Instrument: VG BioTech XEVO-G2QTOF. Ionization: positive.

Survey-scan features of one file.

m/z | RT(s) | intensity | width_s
444.205 | 158 | 1.7e2 | 280
1212.460 | 158 | 1.5e2 | 156
613.187 | 158 | 1.1e2 | 249
442.170 | 189 | 2.2e2 | 187
229.575 | 189 | 1.0e2 | 218
560.288 | 220 | 8.0e2 | 156
279.115 | 220 | 6.3e2 | 311
595.245 | 220 | 2.9e2 | 404
403.198 | 220 | 2.5e2 | 218
182.981 | 220 | 2.0e2 | 249
130.011 | 220 | 1.9e2 | 467
676.347 | 220 | 1.5e2 | 342
645.187 | 220 | 7.6e1 | 187
380.168 | 251 | 4.8e2 | 218
511.261 | 251 | 4.1e2 | 280
158.002 | 251 | 3.5e2 | 124
376.217 | 251 | 1.5e2 | 249
171.151 | 282 | 4.1e2 | 436
144.001 | 282 | 2.1e2 | 280
670.326 | 282 | 1.9e2 | 311
158.988 | 282 | 1.9e2 | 311
281.048 | 282 | 9.2e1 | 218
172.960 | 282 | 7.0e1 | 280
428.198 | 313 | 2.7e2 | 124
290.625 | 313 | 2.4e2 | 218
204.141 | 313 | 2.3e2 | 124
453.108 | 313 | 1.7e2 | 187
89.504 | 313 | 1.6e2 | 280
1156.500 | 313 | 8.9e1 | 249
262.123 | 344 | 5.8e2 | 280
444.199 | 344 | 4.2e2 | 373
98.513 | 344 | 2.8e2 | 218
482.138 | 344 | 2.1e2 | 187
556.398 | 344 | 2.0e2 | 187
199.989 | 344 | 1.8e2 | 436
613.200 | 344 | 1.8e2 | 124
572.286 | 344 | 1.4e2 | 187
220.113 | 344 | 8.3e1 | 249
110.021 | 375 | 1.2e3 | 342
560.299 | 375 | 4.8e2 | 187
